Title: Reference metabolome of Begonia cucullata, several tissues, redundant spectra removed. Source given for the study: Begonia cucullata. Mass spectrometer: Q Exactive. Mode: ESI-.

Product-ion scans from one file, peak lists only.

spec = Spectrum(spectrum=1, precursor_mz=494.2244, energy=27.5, Mz=[61.9883, 59.0138], abundance=[100, 3])

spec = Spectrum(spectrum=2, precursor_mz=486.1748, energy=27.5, Mz=[61.9883], abundance=[100])

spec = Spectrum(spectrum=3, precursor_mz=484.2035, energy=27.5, Mz=[61.9883], abundance=[100])

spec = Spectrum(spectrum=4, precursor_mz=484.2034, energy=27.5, Mz=[61.9883, 75.0087], abundance=[100, 3])

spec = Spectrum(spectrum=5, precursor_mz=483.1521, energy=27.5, Mz=[96.9601, 96.9694, 78.9590, 79.9574, 59.0138], abundance=[100, 26, 14, 3, 3])

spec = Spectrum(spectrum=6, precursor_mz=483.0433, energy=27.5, Mz=[96.9601, 223.0458, 85.0295, 205.0351, 79.9573], abundance=[100, 11, 5, 3, 2])

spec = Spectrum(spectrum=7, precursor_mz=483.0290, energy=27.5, Mz=[126.9051, 59.0138, 152.9958, 78.9591, 61.9883], abundance=[100, 14, 9, 5, 4])

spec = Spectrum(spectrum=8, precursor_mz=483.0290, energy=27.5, Mz=[126.9051, 59.0138, 152.9958, 78.9591, 61.9883], abundance=[100, 14, 9, 5, 4])

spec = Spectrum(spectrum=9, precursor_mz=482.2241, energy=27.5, Mz=[61.9883, 59.0138], abundance=[100, 3])

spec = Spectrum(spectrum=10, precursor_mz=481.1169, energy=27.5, Mz=[115.9208, 99.9258, 373.1110, 116.9286, 391.1209, 375.1276, 61.9884, 59.0138, 100.9334, 116.9209, 88.9881, 374.1124, 100.9258, 389.1058, 437.1234, 152.9957, 191.9515], abundance=[100, 87, 40, 12, 11, 6, 5, 4, 4, 4, 4, 4, 3, 2, 2, 2, 2])

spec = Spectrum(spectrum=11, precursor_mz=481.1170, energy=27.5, Mz=[115.9208, 99.9259, 373.1110, 116.9286, 391.1221, 61.9882, 374.1118, 375.1262, 59.0137, 100.9337, 116.9209, 322.0521, 409.1332, 191.9521], abundance=[100, 43, 41, 24, 11, 6, 5, 4, 4, 4, 3, 3, 2, 2])

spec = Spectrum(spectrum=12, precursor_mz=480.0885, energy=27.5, Mz=[61.9883, 255.2326], abundance=[100, 8])

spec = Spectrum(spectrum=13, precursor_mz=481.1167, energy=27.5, Mz=[115.9208, 99.9259, 373.1111, 391.1216, 116.9286, 387.0902, 437.1264, 61.9883, 100.9337, 116.9207, 59.0137, 374.1144, 405.1018, 409.1323, 392.1249, 375.1263, 389.1058], abundance=[100, 49, 26, 21, 15, 8, 5, 4, 4, 4, 3, 3, 3, 3, 2, 2, 2])

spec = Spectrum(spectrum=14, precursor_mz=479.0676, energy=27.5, Mz=[88.9880, 60.9930, 316.0215, 239.0555, 59.0137, 180.0667, 287.0201, 85.0295, 271.0248, 112.9863], abundance=[100, 13, 3, 3, 3, 3, 3, 2, 2, 2])

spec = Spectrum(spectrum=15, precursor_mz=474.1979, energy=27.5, Mz=[61.9883], abundance=[100])

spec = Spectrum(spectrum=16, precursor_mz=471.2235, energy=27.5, Mz=[59.0138, 249.1498, 61.9884, 126.9051, 207.1391, 71.0139], abundance=[100, 6, 6, 6, 4, 3])

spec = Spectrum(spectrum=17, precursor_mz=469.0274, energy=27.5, Mz=[96.9601, 209.0303, 85.0295, 191.0200, 79.9573], abundance=[100, 17, 7, 2, 2])

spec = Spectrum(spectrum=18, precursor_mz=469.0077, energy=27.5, Mz=[115.9208, 99.9259, 145.0296, 242.9599, 388.9967, 116.9286, 246.9701, 117.0347, 96.9601, 278.9604, 85.0295, 100.9337, 61.9883, 119.0503, 98.9559, 142.9445, 59.0139, 72.9930, 134.0378, 163.0402, 100.9879, 116.9209, 187.0403, 234.9705, 71.0138, 274.9659, 121.0297, 101.0245, 218.9752, 244.9549, 57.0344, 141.9361, 245.9619, 389.9996, 159.0455, 184.9551], abundance=[100, 48, 29, 24, 24, 16, 14, 10, 10, 9, 8, 7, 6, 6, 6, 5, 5, 5, 5, 5, 4, 4, 4, 4, 3, 3, 3, 2, 2, 2, 2, 2, 2, 2, 2, 2])

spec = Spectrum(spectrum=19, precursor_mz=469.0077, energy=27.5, Mz=[116.9286, 61.9883, 99.9259, 59.0138, 117.9289, 85.0294, 96.9602, 57.0345, 99.0452, 117.0193], abundance=[100, 32, 9, 6, 4, 4, 3, 3, 3, 2])

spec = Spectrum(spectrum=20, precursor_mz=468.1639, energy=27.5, Mz=[61.9883, 59.0138, 126.9053], abundance=[100, 5, 2])

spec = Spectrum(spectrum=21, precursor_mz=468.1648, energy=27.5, Mz=[61.9883, 59.0138, 85.0294, 116.9284], abundance=[100, 15, 3, 3])

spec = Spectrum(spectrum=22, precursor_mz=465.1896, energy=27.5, Mz=[59.0138], abundance=[100])

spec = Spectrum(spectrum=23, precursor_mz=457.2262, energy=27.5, Mz=[115.9208, 457.2262, 116.9286, 100.9336, 172.9546, 99.9258, 116.9208], abundance=[100, 7, 7, 6, 6, 6, 4])

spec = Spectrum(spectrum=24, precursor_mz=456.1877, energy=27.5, Mz=[61.9883, 69.1874], abundance=[100, 3])

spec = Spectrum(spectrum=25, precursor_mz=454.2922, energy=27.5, Mz=[61.9883], abundance=[100])

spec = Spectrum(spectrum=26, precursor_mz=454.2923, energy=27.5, Mz=[61.9883], abundance=[100])

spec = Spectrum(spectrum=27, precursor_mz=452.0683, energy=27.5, Mz=[61.9883, 239.0559, 353.0514, 197.0456, 154.9986, 112.9881, 85.0294, 87.0088, 306.0770, 59.0138, 83.0138, 181.0141, 121.0294, 350.0660, 96.9601, 153.0556, 96.9696, 196.0378, 224.0322, 71.0138, 409.1048], abundance=[100, 19, 10, 9, 9, 9, 8, 4, 4, 4, 3, 3, 3, 3, 3, 3, 3, 3, 2, 2, 2])

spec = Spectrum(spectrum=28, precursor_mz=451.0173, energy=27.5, Mz=[96.9601, 85.0295, 353.0510, 129.0193], abundance=[100, 4, 3, 2])

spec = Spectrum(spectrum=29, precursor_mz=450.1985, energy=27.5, Mz=[61.9883, 96.9601, 59.0138, 270.1707, 353.0513, 85.0295, 147.0301], abundance=[100, 18, 7, 5, 3, 3, 2])

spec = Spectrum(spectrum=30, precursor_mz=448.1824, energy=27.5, Mz=[61.9883, 59.0138, 256.0331, 285.0364], abundance=[100, 3, 2, 2])

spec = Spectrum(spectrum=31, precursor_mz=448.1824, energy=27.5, Mz=[61.9883, 256.0333, 285.0365, 228.0383, 255.0298, 227.0349, 284.0325, 286.0430, 59.0138, 257.0392], abundance=[100, 32, 30, 24, 18, 14, 12, 10, 4, 4])

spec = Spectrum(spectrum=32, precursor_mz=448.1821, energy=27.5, Mz=[61.9883], abundance=[100])

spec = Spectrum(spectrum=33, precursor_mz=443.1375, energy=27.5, Mz=[116.9286, 99.9259, 59.0138, 61.9882, 117.9288, 118.8997, 117.0197, 134.8949], abundance=[100, 15, 6, 4, 4, 3, 3, 2])

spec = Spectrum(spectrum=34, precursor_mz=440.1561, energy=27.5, Mz=[61.9883, 59.0138], abundance=[100, 4])

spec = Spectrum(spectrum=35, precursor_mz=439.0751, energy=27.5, Mz=[96.9601, 78.9591, 79.9573], abundance=[100, 5, 2])

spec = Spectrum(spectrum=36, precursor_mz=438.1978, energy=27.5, Mz=[61.9883, 375.2026, 59.0137], abundance=[100, 4, 2])

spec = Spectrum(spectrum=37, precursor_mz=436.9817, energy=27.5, Mz=[115.9208, 184.9547, 99.9258, 116.9288, 116.9209, 96.9696, 100.9336, 61.9884, 96.9602, 59.0138, 85.0295, 98.9560, 78.9591], abundance=[100, 18, 10, 5, 5, 4, 4, 4, 3, 2, 2, 2, 2])

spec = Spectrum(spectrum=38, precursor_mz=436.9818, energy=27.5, Mz=[115.9208, 99.9258, 98.9560, 119.0502, 116.9286, 96.9601, 142.9442, 228.9443, 374.9810, 145.0295, 184.9546, 246.9700, 100.9335, 163.0399, 59.0138, 72.9931, 85.0295, 116.9208, 117.0347, 316.1665, 241.0018, 98.9641, 129.0193, 71.0137, 337.0556], abundance=[100, 27, 17, 16, 16, 16, 13, 12, 11, 11, 11, 11, 7, 5, 5, 5, 5, 5, 3, 3, 3, 2, 2, 2, 2])

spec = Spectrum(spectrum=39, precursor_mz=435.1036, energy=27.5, Mz=[126.9051], abundance=[100])

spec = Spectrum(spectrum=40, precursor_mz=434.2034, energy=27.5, Mz=[61.9883, 59.0138, 143.0462], abundance=[100, 4, 2])
